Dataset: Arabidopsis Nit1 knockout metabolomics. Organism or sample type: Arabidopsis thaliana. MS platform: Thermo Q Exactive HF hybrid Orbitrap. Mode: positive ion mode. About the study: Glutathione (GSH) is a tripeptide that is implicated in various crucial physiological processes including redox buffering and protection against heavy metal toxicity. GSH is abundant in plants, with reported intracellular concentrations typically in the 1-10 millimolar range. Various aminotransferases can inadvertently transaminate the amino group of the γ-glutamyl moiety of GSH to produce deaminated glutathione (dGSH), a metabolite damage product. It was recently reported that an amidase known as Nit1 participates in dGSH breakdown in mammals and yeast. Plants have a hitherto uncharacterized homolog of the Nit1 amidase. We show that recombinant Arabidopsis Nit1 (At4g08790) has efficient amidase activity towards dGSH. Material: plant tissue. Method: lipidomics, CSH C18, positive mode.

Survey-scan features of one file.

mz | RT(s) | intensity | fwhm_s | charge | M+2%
670.6363 | 484 | 1.9e6 | 5 | 1 | 16
1048.8039 | 484 | 1.4e6 | 3 | 1 | 24
669.6158 | 484 | 1.1e6 | 3 | - | -
160.6480 | 484 | 1.0e6 | 3 | - | -
160.6523 | 484 | 7.2e5 | 3 | - | -
883.0377 | 484 | 5.7e5 | 3 | 2 | -
884.7344 | 484 | 5.2e5 | 2 | 1 | -
625.5777 | 485 | 4.5e6 | 3 | 1 | 9
819.6273 | 485 | 2.8e6 | 5 | 1 | 20
383.3678 | 485 | 2.6e6 | 3 | 1 | 4
663.5336 | 485 | 1.8e6 | 3 | 1 | -
823.6432 | 485 | 1.2e6 | 7 | 1 | 19
715.5469 | 485 | 7.9e5 | 5 | 1 | -
197.0811 | 485 | 7.8e5 | 3 | - | -
151.8888 | 485 | 6.2e5 | 3 | - | -
423.3992 | 485 | 5.8e5 | 4 | - | -
910.7513 | 485 | 5.7e5 | 3 | 1 | -
397.3473 | 485 | 5.3e5 | 2 | - | -
702.6408 | 485 | 5.2e5 | 3 | 1 | -
160.0230 | 485 | 6.2e5 | 25 | - | -
830.6892 | 487 | 2.3e6 | 4 | 1 | 18
730.6507 | 487 | 9.4e5 | 10 | - | -
395.3678 | 487 | 9.2e5 | 4 | 1 | -
844.7043 | 487 | 8.2e5 | 4 | 1 | 26
760.6616 | 487 | 8.1e5 | 5 | 1 | 20
765.6183 | 487 | 6.2e5 | 3 | 1 | -
694.6359 | 487 | 5.0e5 | 3 | 1 | -
835.6435 | 487 | 1.1e6 | 3 | 1 | -
750.6275 | 487 | 6.6e5 | 4 | - | -
856.7046 | 487 | 5.7e5 | 3 | 1 | 14
708.6305 | 488 | 1.3e6 | 4 | 1 | -
749.6245 | 488 | 1.1e6 | 4 | - | -
849.6591 | 488 | 5.5e5 | 4 | 1 | -
214.1021 | 489 | 1.4e6 | 15 | - | -
413.2668 | 490 | 1.9e6 | 6 | 1 | -
951.7278 | 490 | 7.0e5 | 4 | 1 | -
226.9517 | 490 | 5.5e5 | 7 | - | -
214.0804 | 491 | 1.7e6 | 11 | - | -
682.6727 | 491 | 6.2e5 | 4 | 1 | -
710.6463 | 492 | 1.5e6 | 4 | 1 | 16
209.0812 | 492 | 1.2e6 | 2 | - | -
731.6545 | 492 | 5.6e5 | 9 | - | -
967.2658 | 493 | 1.1e6 | 3 | 1 | 51
966.2651 | 493 | 1.0e6 | 3 | - | -
784.5498 | 493 | 6.5e5 | 13 | 1 | -
214.0743 | 493 | 5.9e5 | 27 | - | -
214.1022 | 494 | 1.3e6 | 7 | - | -
846.2946 | 494 | 9.8e5 | 4 | 1 | 63
141.0006 | 494 | 4.4e6 | 77 | - | -
688.6408 | 495 | 5.4e6 | 4 | 1 | 16
597.4890 | 495 | 3.2e6 | 3 | 1 | -
694.6359 | 495 | 9.3e5 | 3 | - | -
646.6145 | 495 | 8.9e5 | 3 | 1 | -
599.5035 | 495 | 8.0e5 | 3 | 1 | -
595.4723 | 495 | 6.3e5 | 3 | 1 | -
380.2801 | 495 | 5.1e5 | 10 | - | -
268.2188 | 497 | 1.1e6 | 2 | 2 | -
401.2903 | 498 | 2.5e6 | 4 | - | -
768.7250 | 498 | 1.1e6 | 3 | 1 | -
134.3586 | 498 | 7.1e5 | 3 | - | -
479.3936 | 498 | 7.0e5 | 9 | - | -
695.6137 | 498 | 5.4e6 | 4 | 1 | 16
858.7221 | 498 | 4.9e6 | 3 | 1 | 20
177.1640 | 498 | 3.2e6 | 5 | - | -
407.3676 | 498 | 2.8e6 | 5 | 1 | -
425.3782 | 498 | 2.7e6 | 3 | 1 | -
553.4414 | 498 | 2.7e6 | 4 | 1 | 12
663.6083 | 498 | 1.7e6 | 3 | 1 | -
812.5815 | 498 | 1.1e6 | 3 | 1 | -
882.7329 | 498 | 1.1e6 | 4 | 1 | -
413.3208 | 498 | 7.3e5 | 5 | - | -
445.3825 | 498 | 6.1e5 | 2 | - | -
392.3399 | 498 | 6.1e5 | 4 | - | -
411.3632 | 498 | 5.0e5 | 3 | - | -
717.0299 | 499 | 7.0e5 | 3 | - | -
203.1797 | 499 | 3.6e6 | 5 | 1 | -
463.4305 | 499 | 2.8e6 | 5 | 1 | -
545.5086 | 499 | 2.4e6 | 4 | 1 | -
423.3990 | 499 | 1.4e6 | 5 | - | -
475.4307 | 499 | 1.4e6 | 5 | - | -
749.6232 | 499 | 1.2e6 | 4 | - | -
261.2580 | 499 | 1.1e6 | 4 | - | -
179.6709 | 499 | 9.7e5 | 4 | - | -
673.5933 | 499 | 9.0e5 | 4 | 1 | -
367.3364 | 499 | 8.9e5 | 5 | - | -
123.1170 | 499 | 7.7e5 | 2 | - | -
215.1797 | 499 | 6.7e5 | 3 | - | -
260.2457 | 499 | 6.5e5 | 4 | - | -
128.0622 | 499 | 6.5e5 | 4 | - | -
587.5551 | 499 | 6.3e5 | 3 | - | -
585.5396 | 499 | 6.0e5 | 3 | - | -
151.1483 | 499 | 6.0e5 | 4 | - | -
383.3680 | 499 | 5.7e5 | 5 | - | -
273.2580 | 499 | 3.0e6 | 4 | - | -
531.4933 | 499 | 3.0e6 | 5 | 1 | -
395.3679 | 499 | 2.9e6 | 6 | - | -
391.3364 | 499 | 2.1e6 | 4 | - | -
245.2268 | 499 | 2.0e6 | 5 | 1 | -
863.6743 | 499 | 1.8e6 | 5 | 1 | -
257.2267 | 499 | 1.7e6 | 5 | - | -
712.6415 | 499 | 1.7e6 | 4 | 1 | -
135.1170 | 499 | 1.7e6 | 5 | - | -
449.4147 | 499 | 1.6e6 | 3 | - | -
489.4460 | 499 | 1.5e6 | 4 | 1 | -
491.4613 | 499 | 1.2e6 | 3 | 1 | -
133.1013 | 499 | 1.2e6 | 4 | - | -
457.3834 | 499 | 1.1e6 | 3 | - | -
287.2738 | 499 | 1.1e6 | 3 | - | -
159.1170 | 499 | 9.3e5 | 6 | - | -
595.4884 | 499 | 7.8e5 | 2 | - | -
286.2613 | 499 | 6.9e5 | 3 | - | -
716.3384 | 499 | 5.7e5 | 4 | - | -
149.1327 | 500 | 4.1e6 | 5 | 1 | -
191.1796 | 500 | 3.5e6 | 4 | 1 | -
599.5552 | 500 | 2.9e6 | 4 | 1 | -
231.2110 | 500 | 2.4e6 | 5 | 1 | -
285.2580 | 500 | 2.0e6 | 4 | - | -
325.2893 | 500 | 1.9e6 | 4 | 1 | -
313.2893 | 500 | 1.9e6 | 4 | - | -
271.2423 | 500 | 1.6e6 | 4 | 1 | -
219.2110 | 500 | 1.3e6 | 4 | - | -
461.4145 | 500 | 1.3e6 | 4 | 1 | -
750.6278 | 500 | 9.4e5 | 5 | - | -
175.1484 | 500 | 9.0e5 | 4 | - | -
315.3050 | 500 | 8.5e5 | 3 | - | -
543.4935 | 500 | 7.7e5 | 5 | - | -
694.7458 | 500 | 7.1e5 | 4 | - | -
217.1953 | 500 | 4.8e6 | 4 | 1 | -
381.3521 | 500 | 4.7e6 | 4 | 1 | -
327.3050 | 500 | 4.6e6 | 5 | 1 | -
189.1640 | 500 | 3.8e6 | 5 | 1 | -
179.4203 | 500 | 3.6e6 | 4 | - | -
163.1483 | 500 | 2.8e6 | 4 | - | -
353.3207 | 500 | 1.8e6 | 4 | 1 | -
393.3522 | 500 | 1.7e6 | 3 | 1 | -
421.3831 | 500 | 1.7e6 | 4 | 1 | -
355.3364 | 500 | 1.6e6 | 4 | - | -
339.3052 | 500 | 1.4e6 | 4 | - | -
721.9732 | 500 | 1.4e6 | 3 | - | -
711.4290 | 500 | 1.3e6 | 3 | - | -
299.2737 | 500 | 1.2e6 | 4 | - | -
717.0164 | 500 | 1.1e6 | 4 | 1 | -
170.4054 | 500 | 9.7e5 | 5 | - | -
243.2111 | 500 | 9.3e5 | 4 | - | -
557.5084 | 500 | 9.2e5 | 3 | - | -
147.1170 | 500 | 9.0e5 | 4 | - | -
722.9857 | 500 | 8.1e5 | 3 | - | -
573.5394 | 500 | 7.9e5 | 4 | - | -
314.2924 | 500 | 7.8e5 | 3 | - | -
529.4773 | 500 | 7.7e5 | 2 | - | -
424.4023 | 500 | 7.0e5 | 4 | - | -
229.1954 | 500 | 7.0e5 | 5 | - | -
170.4098 | 500 | 6.4e5 | 5 | - | -
259.2423 | 501 | 3.4e6 | 4 | - | -
161.1327 | 501 | 1.5e6 | 5 | - | -
137.1327 | 501 | 1.4e6 | 4 | - | -
396.3712 | 501 | 1.2e6 | 6 | - | -
188.0550 | 501 | 8.9e5 | 10 | - | -
274.2613 | 501 | 7.0e5 | 3 | - | -
205.1954 | 501 | 3.0e6 | 5 | 1 | -
743.6822 | 501 | 2.5e6 | 5 | 1 | -
236.1680 | 501 | 2.2e6 | 67 | - | -
652.5672 | 501 | 1.7e6 | 4 | 1 | -
681.5636 | 501 | 9.6e5 | 3 | - | -
180.4034 | 501 | 8.6e5 | 4 | - | -
517.4772 | 501 | 8.0e5 | 3 | - | -
247.2422 | 501 | 7.7e5 | 4 | - | -
571.5243 | 501 | 6.9e5 | 4 | - | -
121.1013 | 501 | 6.9e5 | 4 | - | -
450.4180 | 501 | 6.7e5 | 4 | - | -
435.3988 | 501 | 6.2e5 | 4 | 1 | -
304.2126 | 502 | 8.6e5 | 7 | - | -
737.6003 | 502 | 2.7e6 | 7 | 1 | 24
214.1008 | 502 | 1.0e6 | 3 | - | -
779.5846 | 502 | 7.5e5 | 4 | 1 | -
784.5498 | 502 | 6.8e5 | 5 | - | -
1032.8077 | 503 | 9.8e5 | 3 | 1 | -
803.7109 | 503 | 7.3e5 | 3 | - | -
817.6119 | 503 | 6.3e5 | 2 | - | -
131.1626 | 504 | 2.2e6 | 16 | - | -
698.5894 | 504 | 1.9e6 | 4 | 1 | -
812.6559 | 504 | 1.5e6 | 4 | 1 | 27
1037.7635 | 504 | 1.1e6 | 5 | 1 | -
868.0367 | 504 | 5.6e5 | 2 | - | -
1008.2913 | 504 | 1.8e6 | 5 | 1 | 79
1032.2913 | 504 | 1.9e6 | 4 | 1 | 62
214.1020 | 504 | 1.0e6 | 3 | - | -
1050.3582 | 504 | 7.9e5 | 4 | - | -
245.0655 | 505 | 2.1e6 | 4 | - | -
245.5651 | 505 | 2.1e6 | 4 | 2 | -
245.3155 | 505 | 2.1e6 | 4 | - | -
1031.2907 | 505 | 1.7e6 | 4 | - | -
1007.2904 | 505 | 1.7e6 | 5 | - | -
981.3997 | 505 | 1.4e6 | 3 | 1 | 55
245.0736 | 505 | 1.3e6 | 4 | - | -
245.3236 | 505 | 1.3e6 | 4 | - | -
245.5731 | 505 | 1.2e6 | 4 | 2 | -
245.8149 | 505 | 1.2e6 | 4 | - | -
981.3726 | 505 | 1.0e6 | 3 | - | -
245.8230 | 505 | 7.0e5 | 3 | - | -
656.5988 | 505 | 5.5e5 | 2 | - | -
1051.3588 | 505 | 8.8e5 | 3 | 1 | 74
965.2548 | 505 | 8.6e5 | 3 | 1 | 84
679.6180 | 505 | 6.3e5 | 4 | - | -
1024.8038 | 507 | 1.9e6 | 4 | 1 | -
697.6304 | 507 | 1.6e6 | 4 | 1 | 13
719.6118 | 507 | 1.5e6 | 3 | 1 | -
864.7087 | 507 | 1.3e6 | 3 | - | -
1029.7588 | 507 | 1.3e6 | 3 | 1 | -
869.6643 | 507 | 6.2e5 | 2 | 1 | -
214.0804 | 507 | 1.8e6 | 40 | - | -
658.6146 | 508 | 1.1e6 | 4 | 1 | -
941.6530 | 508 | 3.5e6 | 4 | 1 | 22
638.5881 | 508 | 7.8e5 | 4 | 1 | -
865.7143 | 508 | 6.8e5 | 3 | - | -
696.6878 | 509 | 2.9e6 | 3 | 1 | 12
216.1545 | 509 | 9.6e5 | 3 | - | -
951.7379 | 509 | 8.1e5 | 3 | 1 | -
746.6828 | 509 | 6.6e5 | 4 | 1 | -
216.4053 | 509 | 5.7e5 | 3 | - | -
216.1611 | 509 | 5.5e5 | 3 | 2 | -
902.5892 | 509 | 5.1e5 | 4 | - | -
708.6882 | 510 | 6.1e5 | 4 | 1 | -
660.6301 | 511 | 1.0e6 | 4 | 1 | 9
817.6120 | 512 | 4.3e6 | 4 | 1 | 17
795.6300 | 512 | 4.1e6 | 4 | 1 | 19
800.7291 | 512 | 1.5e6 | 4 | 1 | 14
911.6539 | 512 | 7.6e5 | 4 | 1 | 24
918.7562 | 512 | 7.3e5 | 4 | 1 | 13
840.6885 | 512 | 5.7e5 | 4 | 1 | -
240.2689 | 513 | 1.1e6 | 4 | 1 | -
214.1021 | 514 | 1.4e6 | 11 | - | -
720.6941 | 514 | 5.6e5 | 4 | 1 | -
718.6875 | 514 | 3.8e6 | 4 | - | -
766.6513 | 515 | 5.3e6 | 3 | 1 | -
719.6912 | 515 | 2.0e6 | 4 | - | -
522.5619 | 515 | 1.9e6 | 2 | 1 | -
324.2174 | 515 | 1.6e6 | 20 | 1 | -
597.4889 | 515 | 1.6e6 | 2 | 1 | -
599.5048 | 515 | 1.5e6 | 2 | 1 | 6
836.7296 | 515 | 1.1e6 | 4 | 1 | 20
749.6232 | 515 | 1.0e6 | 3 | 1 | -
191.0707 | 515 | 1.0e6 | 4 | - | -
747.6089 | 515 | 9.5e5 | 4 | 1 | -
350.2548 | 515 | 9.1e5 | 51 | - | -
769.6686 | 515 | 6.0e5 | 4 | 1 | -
670.6147 | 515 | 5.8e5 | 2 | 1 | -
144.1750 | 515 | 5.6e5 | 16 | - | -
710.6459 | 516 | 1.9e6 | 4 | 1 | -
938.7825 | 517 | 1.1e6 | 4 | 1 | -
626.5882 | 518 | 1.5e6 | 4 | 1 | 12
715.6017 | 518 | 8.5e5 | 5 | 1 | -
941.6532 | 518 | 5.0e5 | 5 | - | -
398.3869 | 518 | 5.0e5 | 6 | - | -
851.6741 | 519 | 5.6e5 | 4 | 1 | 14
413.2668 | 519 | 1.7e6 | 17 | - | -
712.6613 | 519 | 1.2e6 | 5 | - | -
445.3683 | 520 | 7.5e5 | 8 | 1 | -
713.6655 | 520 | 6.4e5 | 4 | - | -
792.6125 | 521 | 1.2e6 | 3 | 1 | 21
675.5898 | 521 | 8.0e5 | 3 | 1 | -
1040.2834 | 521 | 7.5e5 | 3 | 1 | 87
602.5515 | 521 | 6.5e5 | 4 | - | -
681.6348 | 521 | 5.2e5 | 5 | 1 | -
1016.8461 | 521 | 3.2e6 | 4 | 1 | 28
439.3940 | 521 | 2.6e6 | 3 | - | -
421.3834 | 521 | 2.4e6 | 3 | 1 | -
739.6015 | 521 | 1.9e6 | 3 | 1 | 14
734.6459 | 521 | 1.7e6 | 3 | 1 | 24
151.0756 | 521 | 1.4e6 | 4 | - | -
670.6361 | 521 | 1.3e6 | 3 | 1 | -
397.3836 | 521 | 1.3e6 | 8 | - | -
440.3975 | 521 | 1.3e6 | 2 | - | -
209.0810 | 521 | 1.2e6 | 3 | - | -
295.2274 | 521 | 1.1e6 | 6 | - | -
277.2167 | 521 | 9.3e5 | 3 | - | -
423.3997 | 521 | 9.0e5 | 3 | 1 | -
395.3678 | 521 | 8.8e5 | 9 | - | -
383.3678 | 521 | 8.5e5 | 3 | 1 | -
397.3110 | 521 | 8.3e5 | 4 | 1 | -
878.7249 | 521 | 8.2e5 | 3 | 1 | 22
192.1632 | 521 | 7.7e5 | 4 | - | -
981.8088 | 521 | 7.1e5 | 2 | 1 | -
533.4367 | 521 | 7.1e5 | 4 | 1 | -
395.2951 | 521 | 6.3e5 | 4 | - | -
465.3739 | 521 | 6.1e5 | 3 | - | -
635.5983 | 521 | 6.1e5 | 3 | 1 | -
601.4989 | 521 | 6.1e5 | 4 | 1 | -
167.0341 | 521 | 5.4e5 | 2 | - | -
1010.8546 | 521 | 5.4e5 | 4 | - | -
846.7197 | 521 | 5.1e5 | 4 | 1 | 12
750.6313 | 522 | 1.9e6 | 4 | - | -
191.1070 | 522 | 1.6e6 | 4 | - | -
205.1227 | 522 | 6.1e5 | 3 | - | -
279.1527 | 523 | 8.8e5 | 5 | 1 | -
160.0759 | 523 | 5.3e5 | 4 | - | -
214.1017 | 523 | 1.2e6 | 5 | - | -
633.5979 | 523 | 6.2e5 | 6 | 1 | -
772.6138 | 524 | 1.3e6 | 6 | - | -
921.3140 | 524 | 1.0e6 | 3 | 1 | 55
789.5949 | 524 | 1.2e6 | 5 | 1 | 21
920.3126 | 524 | 1.0e6 | 3 | - | -
691.6032 | 524 | 5.2e5 | 5 | 1 | -
881.6320 | 525 | 5.6e5 | 5 | - | -
636.6453 | 526 | 5.1e6 | 3 | 1 | 11
367.3364 | 526 | 2.2e6 | 3 | 1 | -
862.6184 | 526 | 1.7e6 | 3 | 1 | 25
409.3836 | 526 | 1.7e6 | 3 | 1 | -
639.5123 | 526 | 1.7e6 | 3 | 1 | 16
704.6355 | 526 | 1.6e6 | 3 | 1 | 17
415.4304 | 526 | 1.5e6 | 3 | 1 | -
634.5568 | 526 | 1.2e6 | 3 | 1 | 15
880.6285 | 526 | 1.1e6 | 5 | - | -
1034.8253 | 526 | 9.7e5 | 4 | - | -
637.5564 | 526 | 9.0e5 | 3 | 1 | -
709.5900 | 526 | 6.9e5 | 3 | 1 | -
163.6609 | 526 | 5.9e5 | 3 | - | -
1008.8091 | 526 | 5.7e5 | 3 | 1 | -
611.5561 | 526 | 5.4e5 | 6 | 1 | -
259.2423 | 526 | 5.3e5 | 4 | - | -
189.1641 | 526 | 5.2e5 | 2 | - | -
680.5989 | 527 | 2.7e6 | 4 | 1 | 15
675.5856 | 527 | 9.6e5 | 4 | 1 | -
1013.7642 | 527 | 7.6e5 | 3 | 1 | -
393.2911 | 527 | 5.2e5 | 19 | - | -
1039.7803 | 527 | 1.1e6 | 4 | 1 | 27
1021.8009 | 527 | 8.4e5 | 5 | 1 | 30
722.7034 | 527 | 8.1e5 | 4 | 1 | -
1035.8282 | 527 | 5.0e5 | 4 | - | -
1016.8478 | 528 | 1.1e6 | 6 | 1 | -
543.4932 | 528 | 5.7e5 | 7 | - | -
811.6961 | 530 | 5.2e5 | 5 | - | -
782.6465 | 530 | 8.1e5 | 6 | 1 | 14
828.7005 | 530 | 5.5e5 | 3 | - | -
860.7345 | 530 | 2.1e6 | 5 | 1 | 17
1081.3109 | 530 | 1.7e6 | 4 | 1 | 97
395.3678 | 530 | 5.8e5 | 6 | - | -
727.6220 | 530 | 5.1e5 | 3 | 1 | -
865.6897 | 531 | 2.5e6 | 4 | 1 | -
263.8199 | 531 | 2.0e6 | 4 | - | -
264.0695 | 531 | 1.8e6 | 4 | 2 | -
616.5674 | 531 | 1.5e6 | 5 | 1 | -
263.5790 | 531 | 1.2e6 | 4 | - | -
263.8289 | 531 | 1.1e6 | 4 | - | -
264.0785 | 531 | 1.1e6 | 4 | 2 | -
1041.2730 | 531 | 8.9e5 | 3 | 1 | 32
1039.2775 | 531 | 7.9e5 | 3 | 1 | -
264.3284 | 531 | 6.9e5 | 4 | - | -
263.5698 | 531 | 1.8e6 | 4 | - | -
1055.4318 | 531 | 1.5e6 | 4 | 1 | 61
1106.3082 | 531 | 1.4e6 | 5 | 1 | 68
214.1021 | 531 | 1.4e6 | 15 | - | -
264.3192 | 531 | 1.2e6 | 4 | 2 | -
1124.3770 | 531 | 9.4e5 | 3 | 1 | 99
1057.3999 | 531 | 8.5e5 | 3 | - | -
214.1057 | 531 | 5.5e5 | 45 | - | -
195.1577 | 531 | 5.4e5 | 15 | - | -
214.0744 | 532 | 7.0e5 | 5 | - | -
233.1125 | 532 | 6.2e5 | 27 | - | -
1105.3102 | 532 | 1.2e6 | 5 | - | -
131.1626 | 533 | 2.3e6 | 21 | - | -
871.6794 | 533 | 9.5e5 | 4 | 1 | -
652.6400 | 533 | 5.4e5 | 5 | - | -
866.7282 | 533 | 1.3e6 | 5 | 1 | 30
704.6356 | 534 | 4.5e6 | 7 | 1 | 14
397.3835 | 534 | 2.2e6 | 4 | 1 | -
806.6287 | 534 | 1.4e6 | 4 | 1 | 15
709.6341 | 534 | 7.3e5 | 4 | 1 | -
713.5857 | 534 | 6.2e5 | 4 | - | -
708.6304 | 536 | 1.4e6 | 4 | - | -
920.7710 | 536 | 1.3e6 | 3 | 1 | 19
913.6694 | 536 | 1.0e6 | 4 | 1 | 32
962.8196 | 536 | 8.8e5 | 3 | 1 | 26
919.7507 | 536 | 8.5e5 | 3 | - | -
882.7349 | 536 | 5.9e5 | 3 | 1 | -
599.5049 | 536 | 5.6e5 | 4 | 1 | -
764.6359 | 536 | 6.8e5 | 6 | 1 | -
279.1528 | 537 | 7.5e5 | 7 | - | -
163.1331 | 538 | 1.8e6 | 17 | - | -
504.5149 | 538 | 6.2e5 | 4 | 1 | -
614.5892 | 538 | 5.5e5 | 4 | 1 | -
226.9517 | 539 | 7.0e5 | 32 | - | -
214.0744 | 540 | 7.4e5 | 13 | - | -
744.6669 | 541 | 9.2e5 | 4 | 1 | 17
611.5564 | 541 | 7.7e5 | 10 | - | -
945.7536 | 541 | 7.1e5 | 4 | 1 | 27
302.1450 | 541 | 1.5e6 | 18 | 1 | -
940.7987 | 541 | 1.1e6 | 4 | 1 | 28
216.9231 | 541 | 5.6e5 | 31 | - | -
918.7573 | 541 | 5.0e5 | 4 | - | -
1016.8457 | 542 | 3.0e6 | 5 | 1 | 27
413.2670 | 542 | 2.1e6 | 11 | 1 | -
1021.8004 | 542 | 1.9e6 | 5 | 1 | 27
209.0812 | 542 | 1.2e6 | 3 | - | -
684.6304 | 542 | 8.9e5 | 3 | 1 | -
214.1010 | 543 | 1.2e6 | 5 | - | -
756.7027 | 545 | 1.4e6 | 4 | 1 | 15
413.3783 | 545 | 5.2e5 | 4 | 1 | -
686.6461 | 545 | 1.8e6 | 4 | 1 | -
854.7247 | 545 | 6.5e5 | 4 | 1 | 23
